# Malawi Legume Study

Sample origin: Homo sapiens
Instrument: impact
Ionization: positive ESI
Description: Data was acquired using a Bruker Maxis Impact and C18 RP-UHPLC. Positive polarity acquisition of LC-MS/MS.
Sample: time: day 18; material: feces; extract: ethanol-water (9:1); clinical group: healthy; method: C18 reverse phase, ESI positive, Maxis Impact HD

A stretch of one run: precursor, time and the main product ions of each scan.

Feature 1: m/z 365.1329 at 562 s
<90.9794, 4>;<91.9810, 2>;<152.0077, 2>;<152.9664, 2>;<158.9664, 4>;<182.9805, 2>;<184.8937, 5>;<208.0096, 2>;<226.9530, 11>;<231.0939, 2>;<317.0727, 2>;<350.2335, 1>;<363.1590, 2>;<365.1359, 100>

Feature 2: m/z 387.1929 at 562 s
<100.1037, 25>;<169.0317, 52>;<184.8890, 38>;<185.8925, 28>;<195.1013, 46>;<197.0811, 24>;<213.9874, 23>;<252.8766, 27>;<255.1296, 30>;<341.1917, 50>;<341.2784, 30>;<357.1446, 24>;<385.2544, 100>;<385.3018, 33>

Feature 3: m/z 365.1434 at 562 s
<90.9757, 40>;<158.9630, 100>;<159.9695, 19>;<181.0819, 14>;<182.8969, 14>;<184.8831, 15>;<185.1292, 15>;<195.9633, 19>;<207.0595, 21>;<226.9496, 70>;<233.9425, 14>;<363.1715, 19>;<363.1975, 18>;<363.2993, 15>

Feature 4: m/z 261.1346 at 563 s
<87.9783, 3>;<90.9765, 14>;<126.0279, 6>;<177.1133, 4>;<202.0192, 3>;<220.0659, 3>;<261.1315, 100>

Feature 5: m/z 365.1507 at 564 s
<90.9775, 100>;<96.9269, 12>;<158.9628, 91>;<165.0159, 11>;<168.0459, 9>;<184.8909, 15>;<226.9263, 9>;<226.9535, 28>;<228.9597, 9>;<248.0892, 11>;<250.1589, 14>;<252.8750, 19>;<253.9335, 11>;<295.1067, 10>

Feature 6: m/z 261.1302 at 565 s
<90.9749, 31>;<126.0247, 19>;<134.0323, 10>;<136.0840, 10>;<159.0638, 6>;<169.0862, 7>;<177.0717, 5>;<177.1187, 12>;<193.0705, 6>;<203.1240, 5>;<216.0728, 9>;<234.1251, 6>;<251.9118, 9>;<261.1297, 100>

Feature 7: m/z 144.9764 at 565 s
<104.0471, 3>;<121.9658, 100>;<123.9644, 4>;<131.9616, 12>

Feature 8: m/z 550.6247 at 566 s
<87.0435, 7>;<90.9693, 8>;<140.9568, 8>;<160.9908, 6>;<170.0401, 9>;<203.1321, 7>;<232.0190, 7>;<298.3372, 9>;<303.1845, 6>;<315.3511, 7>;<333.2112, 10>;<344.8587, 7>;<485.2828, 8>;<550.6313, 100>

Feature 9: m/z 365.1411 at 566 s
<90.9755, 77>;<127.0347, 15>;<137.0501, 13>;<158.9639, 42>;<163.0793, 12>;<184.8894, 17>;<226.9526, 100>;<244.1026, 10>;<252.8806, 13>;<254.0806, 10>;<295.1358, 10>;<347.3136, 12>;<363.1482, 18>;<363.2008, 12>

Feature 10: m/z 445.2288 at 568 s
<80.9476, 19>;<107.9668, 14>;<109.0975, 7>;<172.0738, 9>;<255.1297, 9>;<257.1299, 9>;<283.1064, 9>;<297.1307, 10>;<312.9205, 8>;<334.0447, 9>;<369.1786, 8>;<399.1965, 14>;<443.2466, 23>;<443.3312, 100>

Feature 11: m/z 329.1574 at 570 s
<90.9782, 46>;<128.1092, 10>;<149.0566, 19>;<158.9617, 13>;<184.0692, 8>;<193.1030, 8>;<197.0783, 18>;<207.1280, 12>;<225.0756, 10>;<246.0876, 9>;<255.1143, 19>;<282.1957, 8>;<283.1715, 8>;<329.1574, 100>

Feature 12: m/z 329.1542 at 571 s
<90.9747, 27>;<105.0031, 9>;<123.0374, 8>;<127.1104, 6>;<137.0579, 6>;<149.0523, 6>;<158.9658, 16>;<165.0878, 7>;<190.8995, 7>;<197.1068, 7>;<230.1380, 8>;<245.1225, 6>;<327.1335, 12>;<329.1562, 100>

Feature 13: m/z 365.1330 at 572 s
<90.9751, 9>;<123.0337, 1>;<158.9622, 11>;<170.0312, 1>;<184.8906, 2>;<210.1170, 2>;<216.9270, 1>;<226.8977, 1>;<226.9489, 7>;<227.9523, 1>;<305.1662, 1>;<363.1759, 3>;<363.2143, 2>;<365.1354, 100>

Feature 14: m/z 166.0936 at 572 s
<84.0427, 4>;<85.0409, 2>;<107.0594, 3>;<108.0410, 2>;<120.0829, 2>;<123.0786, 4>;<123.0942, 2>;<124.0863, 100>;<125.0822, 11>;<148.0898, 8>;<149.0683, 5>

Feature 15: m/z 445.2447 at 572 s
<87.9799, 14>;<90.9745, 18>;<161.0147, 13>;<175.1129, 14>;<191.0116, 17>;<196.9721, 16>;<242.9330, 13>;<275.2499, 14>;<317.2058, 13>;<341.1938, 17>;<399.2328, 39>;<430.9328, 16>;<443.2205, 14>;<443.3288, 100>

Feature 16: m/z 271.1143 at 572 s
<135.0045, 24>;<148.0855, 71>;<168.0183, 11>;<190.1239, 11>;<198.0833, 18>;<199.1250, 12>;<202.9680, 14>;<210.0435, 11>;<212.2357, 11>;<226.1371, 17>;<230.1395, 100>;<231.1419, 22>;<240.0762, 15>;<271.1143, 20>

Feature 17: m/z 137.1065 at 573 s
<96.0806, 9>;<121.0385, 6>;<122.0858, 6>;<137.1076, 100>

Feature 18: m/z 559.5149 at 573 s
<87.0461, 22>;<90.9770, 33>;<140.0421, 20>;<161.0212, 18>;<217.9625, 16>;<230.0074, 17>;<239.1301, 20>;<296.1107, 20>;<337.0699, 18>;<352.9112, 17>;<513.4084, 17>;<515.3278, 28>;<557.4050, 20>;<559.5217, 100>

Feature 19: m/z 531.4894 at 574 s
<90.9764, 5>;<158.9658, 12>;<207.0848, 4>;<211.0118, 4>;<226.9240, 9>;<226.9502, 45>;<251.0882, 4>;<277.0236, 4>;<362.9240, 4>;<369.7367, 4>;<436.9459, 4>;<529.2651, 4>;<529.3712, 9>;<531.4876, 100>

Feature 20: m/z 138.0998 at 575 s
<121.0760, 8>;<138.0999, 100>

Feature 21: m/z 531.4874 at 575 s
<90.9755, 7>;<124.0850, 2>;<155.9714, 2>;<158.9644, 7>;<174.0677, 2>;<226.9508, 31>;<246.9205, 2>;<294.9464, 2>;<337.1068, 3>;<436.9564, 2>;<528.5599, 2>;<529.2760, 2>;<529.2990, 2>;<531.4851, 100>

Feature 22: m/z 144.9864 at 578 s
<121.9656, 100>;<123.9645, 7>;<131.9611, 10>

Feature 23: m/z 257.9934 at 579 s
<87.9762, 21>;<90.9767, 100>;<104.0044, 11>;<105.0057, 23>;<108.9881, 8>;<147.0160, 19>;<147.0823, 7>;<162.1057, 8>;<189.1370, 8>;<190.0167, 19>;<190.9701, 13>;<192.0254, 7>;<199.1000, 8>;<256.2638, 22>

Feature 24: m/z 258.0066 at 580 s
<82.9461, 6>;<87.9774, 9>;<90.9756, 100>;<100.8971, 10>;<104.0073, 20>;<126.0711, 5>;<146.9898, 5>;<147.0147, 13>;<148.0075, 9>;<155.9564, 9>;<190.0196, 12>;<190.9012, 14>;<191.0191, 10>;<192.0658, 6>

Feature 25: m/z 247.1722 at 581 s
<92.0491, 3>;<124.0265, 6>;<124.0880, 100>;<125.0867, 7>;<148.0868, 12>;<148.1523, 4>;<149.0784, 4>;<161.9650, 4>;<173.1223, 3>;<177.0757, 4>;<187.0945, 3>;<189.1121, 3>;<206.1481, 6>;<229.1395, 5>

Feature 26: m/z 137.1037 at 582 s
<94.0668, 7>;<106.0643, 4>;<109.0755, 5>;<122.0770, 5>;<124.0893, 6>;<137.1072, 100>

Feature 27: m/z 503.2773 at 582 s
<87.9767, 11>;<162.9975, 10>;<168.9740, 8>;<184.8904, 11>;<195.9722, 12>;<233.0228, 8>;<255.1369, 9>;<298.9722, 18>;<337.0863, 10>;<365.1368, 9>;<457.2878, 9>;<501.2471, 15>;<501.3266, 14>;<503.2826, 100>

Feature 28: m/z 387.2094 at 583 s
<80.9480, 27>;<104.9927, 27>;<159.0387, 21>;<169.0239, 21>;<181.0835, 19>;<216.9220, 29>;<252.8809, 21>;<256.1221, 21>;<300.0169, 23>;<341.1920, 28>;<385.1636, 34>;<385.1947, 26>;<385.2538, 100>;<385.2995, 46>

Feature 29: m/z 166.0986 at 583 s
<83.0586, 2>;<84.0435, 4>;<124.0866, 94>;<125.0731, 8>;<125.0853, 11>;<148.0838, 4>;<149.0930, 3>;<166.0980, 100>

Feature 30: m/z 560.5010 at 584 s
<87.9794, 6>;<90.9810, 10>;<107.0885, 8>;<158.9644, 16>;<170.0455, 11>;<196.1039, 7>;<226.9538, 23>;<233.0228, 7>;<291.1642, 7>;<318.9035, 7>;<391.3292, 8>;<422.9604, 7>;<515.3163, 7>;<560.4998, 100>

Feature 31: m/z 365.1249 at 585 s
<90.9763, 100>;<148.0077, 9>;<158.9598, 56>;<162.9936, 10>;<184.8919, 14>;<184.9906, 11>;<199.0912, 10>;<226.9477, 44>;<249.1610, 12>;<293.1653, 9>;<307.1849, 13>;<322.8413, 10>;<359.1759, 10>;<363.1648, 17>

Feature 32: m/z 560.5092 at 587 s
<139.0722, 7>;<218.9233, 7>;<219.0343, 8>;<226.9518, 12>;<235.9593, 8>;<259.0074, 8>;<264.2700, 12>;<326.8955, 8>;<337.1141, 8>;<402.2700, 7>;<458.1455, 7>;<515.3065, 17>;<557.4525, 11>;<560.5034, 100>

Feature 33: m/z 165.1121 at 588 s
<81.0451, 3>;<83.0622, 5>;<84.0433, 7>;<101.9758, 3>;<108.0663, 5>;<119.9779, 4>;<124.0878, 100>;<125.0711, 20>;<137.0699, 3>;<140.9774, 3>;<147.0851, 4>;<148.0896, 8>;<149.0827, 6>;<165.1130, 61>

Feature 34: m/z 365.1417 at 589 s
<90.9762, 100>;<147.0087, 11>;<158.9635, 93>;<176.0836, 9>;<213.9803, 8>;<226.0882, 9>;<226.9166, 9>;<226.9486, 89>;<230.9816, 15>;<243.0966, 13>;<248.9597, 9>;<268.7261, 8>;<363.1207, 14>;<363.1771, 11>

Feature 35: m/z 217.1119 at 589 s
<80.9463, 83>;<82.9428, 17>;<90.9772, 100>;<148.0860, 15>;<148.9335, 19>;<149.0918, 17>;<159.0908, 18>;<161.0955, 18>;<174.1012, 17>;<174.1318, 18>;<176.1021, 16>;<176.1292, 14>;<200.1294, 19>;<215.2552, 17>

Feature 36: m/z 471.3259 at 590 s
<90.9779, 15>;<126.0280, 9>;<145.1031, 7>;<168.0414, 7>;<190.0242, 8>;<200.9547, 9>;<226.9499, 6>;<295.8929, 11>;<325.1058, 8>;<337.1071, 55>;<338.1120, 13>;<423.3542, 8>;<469.2913, 9>;<471.3283, 100>

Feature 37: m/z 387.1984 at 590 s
<80.9462, 10>;<90.0928, 6>;<168.0421, 11>;<169.0329, 5>;<177.0984, 8>;<184.8876, 10>;<195.9643, 6>;<209.0786, 6>;<216.9232, 20>;<341.1893, 8>;<385.1875, 16>;<385.2614, 28>;<385.2910, 24>;<387.1953, 100>

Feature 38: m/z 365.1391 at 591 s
<80.9471, 1>;<90.9763, 12>;<158.9633, 12>;<162.9983, 2>;<226.9491, 15>;<227.9488, 2>;<243.0981, 1>;<248.9874, 1>;<278.1484, 1>;<305.9525, 1>;<327.0398, 1>;<341.0518, 1>;<363.1959, 1>;<365.1364, 100>

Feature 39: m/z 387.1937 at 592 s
<82.9430, 13>;<87.9773, 5>;<139.1083, 6>;<151.0105, 15>;<158.9641, 6>;<169.0306, 17>;<191.0148, 8>;<205.0524, 5>;<216.9160, 5>;<372.2369, 8>;<385.1463, 7>;<385.2543, 31>;<385.2932, 19>;<387.1972, 100>

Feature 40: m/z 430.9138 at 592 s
<90.9772, 41>;<152.9627, 6>;<158.9619, 26>;<162.9994, 15>;<184.8948, 6>;<226.9233, 17>;<226.9514, 100>;<227.9680, 9>;<276.9577, 8>;<297.0618, 7>;<320.1938, 9>;<428.3076, 31>;<429.2825, 19>;<429.3199, 53>

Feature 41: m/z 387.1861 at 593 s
<82.9485, 33>;<87.9757, 26>;<135.0055, 29>;<150.0676, 26>;<169.0356, 57>;<170.0356, 33>;<190.0198, 35>;<216.9256, 54>;<218.9195, 25>;<252.0750, 26>;<253.1080, 31>;<341.2022, 44>;<385.2263, 55>;<385.2617, 100>

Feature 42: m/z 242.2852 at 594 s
<85.0983, 6>;<107.0601, 8>;<114.1368, 9>;<117.9895, 8>;<152.9596, 8>;<156.0305, 6>;<168.0673, 9>;<177.1364, 6>;<184.9758, 11>;<212.1174, 9>;<213.9838, 14>;<224.1075, 10>;<242.2815, 100>

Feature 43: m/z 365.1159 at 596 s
<90.9548, 6>;<90.9770, 61>;<123.0465, 6>;<148.9351, 7>;<158.9639, 54>;<159.2029, 6>;<169.9052, 8>;<226.9509, 100>;<227.9565, 8>;<345.2177, 6>;<347.3371, 8>;<363.1424, 8>;<363.1787, 7>;<363.2227, 10>

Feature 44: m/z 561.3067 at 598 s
<90.9768, 25>;<101.0689, 13>;<226.9519, 17>;<235.9602, 9>;<310.1687, 9>;<325.0334, 8>;<337.1039, 10>;<358.9660, 8>;<359.9616, 9>;<393.1910, 8>;<515.3215, 8>;<559.3790, 100>;<559.4506, 11>;<559.5162, 85>

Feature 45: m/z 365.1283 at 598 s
<90.9762, 86>;<91.9777, 13>;<158.9615, 45>;<162.9987, 17>;<211.0419, 15>;<226.9504, 100>;<228.9584, 11>;<231.0546, 11>;<231.0926, 12>;<250.9754, 11>;<251.0957, 11>;<297.1234, 11>;<305.1761, 16>;<363.2010, 13>

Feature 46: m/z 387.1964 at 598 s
<87.9759, 6>;<148.0070, 10>;<152.0065, 7>;<158.9625, 7>;<169.0335, 13>;<183.0534, 6>;<216.9242, 8>;<218.9346, 7>;<252.8743, 7>;<341.1936, 11>;<385.1779, 14>;<385.2553, 28>;<385.2880, 22>;<387.1989, 100>

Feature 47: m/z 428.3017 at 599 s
<90.9759, 97>;<158.9604, 29>;<190.0241, 14>;<195.9693, 11>;<226.9506, 100>;<227.0250, 12>;<237.9800, 11>;<277.7382, 12>;<291.9964, 12>;<294.9341, 17>;<338.0174, 12>;<360.9801, 11>;<361.0063, 16>;<426.1998, 17>

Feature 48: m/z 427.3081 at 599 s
<85.0954, 8>;<90.9751, 33>;<151.0088, 7>;<155.9622, 10>;<158.9655, 13>;<217.1118, 7>;<226.9535, 25>;<301.1468, 7>;<343.1913, 6>;<347.3092, 6>;<362.9573, 7>;<416.7731, 9>;<425.2230, 22>;<427.3037, 100>

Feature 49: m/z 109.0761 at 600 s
<107.9716, 6>;<108.0810, 27>;<109.0410, 5>;<109.0516, 6>;<109.0750, 100>

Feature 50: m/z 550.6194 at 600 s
<133.0613, 4>;<201.1012, 4>;<226.9552, 7>;<233.0211, 5>;<234.0194, 5>;<241.9632, 4>;<325.0336, 4>;<379.9253, 4>;<480.1790, 5>;<481.2248, 4>;<506.8939, 4>;<547.3896, 5>;<548.3677, 4>;<550.6241, 100>

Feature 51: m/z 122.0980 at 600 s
<95.0627, 43>;<108.0747, 21>;<122.0943, 100>

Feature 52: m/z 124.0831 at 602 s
<82.0654, 1>;<83.0592, 2>;<107.0598, 1>;<124.0865, 100>

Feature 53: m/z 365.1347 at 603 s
<90.9763, 12>;<101.0770, 1>;<135.0693, 1>;<151.0998, 2>;<158.9650, 16>;<160.9689, 1>;<184.8875, 2>;<195.9724, 2>;<226.9530, 14>;<305.1520, 1>;<306.9972, 1>;<307.1541, 1>;<363.1828, 5>;<365.1350, 100>

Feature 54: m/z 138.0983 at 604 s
<137.1066, 53>;<138.1014, 100>;<138.4448, 5>

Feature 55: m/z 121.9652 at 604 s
<99.9582, 4>;<106.0700, 6>;<121.9655, 100>

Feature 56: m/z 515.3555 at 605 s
<87.9799, 5>;<158.9651, 8>;<190.0195, 6>;<195.9690, 8>;<233.0230, 7>;<259.0009, 5>;<277.1409, 5>;<331.9385, 7>;<379.0481, 9>;<388.2588, 6>;<399.9355, 10>;<451.1531, 7>;<512.3786, 8>;<515.3560, 100>

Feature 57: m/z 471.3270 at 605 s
<90.9741, 5>;<129.9863, 8>;<132.9823, 5>;<233.0244, 5>;<235.9720, 6>;<261.9647, 5>;<268.8867, 5>;<337.1001, 9>;<337.1270, 7>;<354.9804, 5>;<380.8969, 4>;<445.8692, 5>;<469.3081, 7>;<471.3284, 100>

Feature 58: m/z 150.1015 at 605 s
<82.9449, 5>;<91.0552, 6>;<92.0573, 7>;<108.0558, 8>;<109.0759, 6>;<110.0838, 11>;<123.0921, 11>;<133.0719, 8>;<134.0674, 6>;<150.1008, 100>

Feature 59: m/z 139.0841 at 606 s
<82.0515, 100>;<83.0486, 100>;<97.0772, 92>;<99.0887, 88>;<137.1065, 96>

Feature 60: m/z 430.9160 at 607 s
<90.9759, 43>;<143.1039, 7>;<158.9616, 23>;<168.0394, 7>;<226.9000, 8>;<226.9504, 100>;<227.9473, 7>;<263.1495, 8>;<294.9416, 8>;<361.2771, 6>;<362.9228, 7>;<428.3026, 19>;<429.2012, 7>;<429.2831, 46>

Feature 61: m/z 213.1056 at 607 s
<121.0272, 74>;<132.0817, 100>;<152.0046, 100>;<173.0956, 70>;<175.1110, 70>;<195.0226, 85>

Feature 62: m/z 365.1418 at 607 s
<90.9770, 83>;<91.9775, 8>;<142.9820, 8>;<158.9630, 44>;<181.0804, 11>;<195.9767, 7>;<226.9506, 100>;<244.0943, 8>;<252.8741, 8>;<268.9334, 8>;<297.1373, 13>;<307.1092, 8>;<363.1371, 10>;<363.1720, 8>

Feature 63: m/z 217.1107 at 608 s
<80.9482, 71>;<90.9756, 100>;<118.0883, 18>;<132.9868, 21>;<148.0988, 35>;<158.9683, 20>;<176.0845, 21>;<202.0826, 28>;<215.1221, 21>

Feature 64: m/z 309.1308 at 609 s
<89.0591, 7>;<137.0540, 10>;<173.0613, 7>;<195.9714, 8>;<208.1067, 8>;<213.9839, 9>;<241.1049, 8>;<249.0741, 7>;<252.0901, 9>;<263.9619, 7>;<264.0082, 8>;<281.9976, 7>;<307.1566, 18>;<309.1311, 100>

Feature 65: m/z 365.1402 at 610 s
<90.9760, 6>;<99.0444, 1>;<158.9633, 13>;<162.9971, 3>;<213.9791, 1>;<221.1128, 1>;<226.9507, 9>;<227.9549, 3>;<239.0055, 1>;<259.9271, 2>;<293.1434, 2>;<335.0431, 1>;<363.1877, 2>;<365.1364, 100>

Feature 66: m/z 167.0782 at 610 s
<81.0434, 3>;<82.0291, 2>;<83.0618, 4>;<83.0865, 3>;<95.0559, 2>;<122.9292, 3>;<123.0722, 4>;<124.0871, 100>;<125.0868, 11>;<126.0608, 2>;<127.0395, 3>;<148.0883, 5>;<151.0081, 3>;<152.0205, 4>

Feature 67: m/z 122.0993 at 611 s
<95.0624, 100>

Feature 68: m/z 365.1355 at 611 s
<90.9770, 11>;<152.0076, 2>;<158.9639, 16>;<159.9704, 2>;<163.0024, 2>;<170.0276, 2>;<226.9526, 20>;<249.1104, 2>;<296.8683, 2>;<297.1334, 3>;<319.1827, 2>;<363.1806, 2>;<363.2045, 2>;<365.1365, 100>

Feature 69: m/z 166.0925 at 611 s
<83.0633, 5>;<84.0440, 4>;<107.0619, 8>;<124.0863, 100>;<124.1159, 2>;<125.0802, 6>;<148.0911, 5>

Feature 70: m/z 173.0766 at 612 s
<114.0547, 5>;<130.0615, 17>;<157.0800, 5>;<173.0775, 100>

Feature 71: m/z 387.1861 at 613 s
<83.0471, 23>;<168.0331, 38>;<169.0326, 100>;<190.0220, 33>;<216.9186, 37>;<226.9689, 22>;<232.0562, 23>;<252.9712, 22>;<260.0223, 25>;<341.1877, 36>;<385.2143, 40>;<385.2519, 63>;<385.2903, 62>;<385.4687, 24>

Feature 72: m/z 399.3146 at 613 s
<90.9756, 75>;<135.0803, 48>;<138.1002, 43>;<151.0114, 43>;<177.0871, 54>;<197.9772, 43>;<203.0740, 56>;<213.0352, 100>;<226.9497, 49>;<233.9064, 51>;<235.9614, 43>;<299.0125, 43>;<305.1375, 49>;<397.3276, 73>

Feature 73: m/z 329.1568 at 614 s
<90.9758, 43>;<105.0014, 11>;<158.9629, 19>;<170.0289, 11>;<190.0121, 7>;<207.1187, 13>;<213.1461, 7>;<272.1148, 7>;<283.1498, 10>;<284.1553, 12>;<289.1576, 10>;<327.1594, 7>;<327.2525, 9>;<329.1571, 100>

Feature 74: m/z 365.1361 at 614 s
<90.9757, 11>;<128.9522, 1>;<151.1089, 2>;<158.9633, 12>;<161.0180, 1>;<172.9825, 1>;<226.9497, 13>;<230.1024, 1>;<277.1769, 1>;<290.1343, 1>;<326.1591, 1>;<363.1785, 1>;<363.4242, 1>;<365.1359, 100>

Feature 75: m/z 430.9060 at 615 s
<85.0264, 5>;<89.0618, 6>;<90.9756, 24>;<158.9623, 29>;<177.0189, 6>;<226.9518, 100>;<227.9530, 9>;<272.1204, 5>;<283.1172, 5>;<311.2971, 5>;<428.2514, 6>;<428.3004, 24>;<429.2285, 7>;<429.2873, 51>

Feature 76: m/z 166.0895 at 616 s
<83.0601, 5>;<84.0467, 11>;<106.0677, 3>;<107.0562, 2>;<120.0813, 2>;<122.0506, 2>;<123.0890, 7>;<124.0149, 3>;<124.0855, 100>;<125.0792, 13>;<126.1033, 3>;<148.0889, 7>;<151.0142, 6>

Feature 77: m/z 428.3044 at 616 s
<90.9766, 63>;<101.0725, 9>;<181.0619, 9>;<190.0239, 10>;<222.9764, 9>;<226.9520, 100>;<286.7091, 13>;<294.1513, 18>;<341.0785, 9>;<358.9491, 13>;<386.9750, 10>;<387.1119, 10>;<423.7126, 10>;<426.7403, 10>

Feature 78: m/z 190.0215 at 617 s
<87.9575, 6>;<87.9775, 24>;<103.9856, 16>;<104.0075, 100>;<105.0027, 19>;<106.9031, 7>;<108.0541, 7>;<125.0684, 12>;<130.0190, 6>;<147.0179, 18>;<148.0044, 7>;<148.0845, 8>;<171.9975, 8>;<190.0204, 6>

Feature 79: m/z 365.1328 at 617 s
<81.0709, 1>;<90.9759, 12>;<135.0030, 1>;<158.9636, 23>;<162.9982, 3>;<170.0299, 1>;<226.9510, 19>;<227.9695, 3>;<243.0928, 3>;<291.0776, 2>;<298.9743, 2>;<305.2503, 2>;<363.1943, 2>;<365.1358, 100>

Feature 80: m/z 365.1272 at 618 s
<80.9453, 10>;<90.9750, 59>;<102.1254, 7>;<158.9631, 87>;<160.9702, 7>;<162.9965, 9>;<226.9503, 100>;<227.9567, 19>;<293.1413, 7>;<297.0186, 8>;<298.9728, 12>;<307.1551, 11>;<363.2125, 13>;<363.2598, 10>

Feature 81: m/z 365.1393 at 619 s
<87.9772, 2>;<90.9755, 10>;<157.0753, 2>;<158.9633, 11>;<184.8880, 4>;<198.0800, 2>;<213.9759, 2>;<226.9499, 12>;<230.9861, 2>;<236.9906, 2>;<243.0981, 3>;<322.9806, 3>;<363.1780, 3>;<365.1342, 100>

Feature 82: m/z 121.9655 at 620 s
<82.0567, 7>;<88.1193, 6>;<105.0467, 5>;<106.0623, 5>;<121.9641, 100>

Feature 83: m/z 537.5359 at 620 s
<124.0866, 7>;<190.0188, 14>;<239.9864, 7>;<263.9607, 9>;<277.9866, 7>;<281.2960, 19>;<282.2792, 100>;<283.2740, 8>;<299.3077, 11>;<349.1876, 7>;<409.0113, 7>;<451.9940, 7>;<535.3333, 7>;<537.5279, 54>

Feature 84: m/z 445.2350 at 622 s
<90.9749, 12>;<147.0121, 6>;<179.0657, 14>;<195.9661, 10>;<213.9802, 6>;<226.9456, 7>;<263.9612, 14>;<333.1103, 5>;<388.2350, 7>;<389.1739, 11>;<399.2403, 5>;<443.2750, 15>;<443.3320, 46>;<445.2406, 100>

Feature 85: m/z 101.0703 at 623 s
<83.0839, 4>;<101.0704, 100>

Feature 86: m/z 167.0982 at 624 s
<82.0238, 3>;<83.0594, 3>;<124.0491, 2>;<124.0862, 100>;<125.0828, 15>;<126.0712, 2>;<149.0607, 2>;<151.0133, 3>;<167.0965, 22>

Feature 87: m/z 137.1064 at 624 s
<99.0859, 5>;<109.0787, 13>;<122.0844, 7>;<137.1076, 100>

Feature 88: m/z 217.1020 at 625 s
<80.9487, 11>;<82.9413, 8>;<90.9753, 16>;<147.0935, 3>;<149.0660, 5>;<173.9877, 3>;<174.1045, 3>;<175.1125, 2>;<185.0811, 3>;<217.1045, 100>

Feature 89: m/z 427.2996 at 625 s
<90.9835, 8>;<101.0710, 5>;<158.9613, 16>;<175.0125, 5>;<181.0784, 7>;<191.0163, 5>;<226.9508, 28>;<259.0066, 5>;<295.1498, 6>;<320.1768, 7>;<358.9633, 5>;<369.3040, 5>;<425.2086, 14>;<427.3015, 100>

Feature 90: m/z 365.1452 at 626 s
<90.9761, 50>;<91.9823, 7>;<158.9638, 91>;<160.9678, 8>;<170.0260, 9>;<209.0741, 7>;<226.9511, 100>;<230.0349, 6>;<230.9847, 8>;<250.1171, 8>;<294.9510, 12>;<305.1777, 13>;<363.1425, 13>;<363.2010, 9>

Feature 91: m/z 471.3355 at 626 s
<135.0023, 4>;<138.0735, 4>;<155.9566, 4>;<243.9435, 4>;<253.1509, 5>;<259.1664, 5>;<268.9991, 4>;<301.0077, 5>;<337.1049, 8>;<337.1523, 5>;<359.1942, 4>;<430.9969, 7>;<467.1655, 6>;<471.3301, 100>
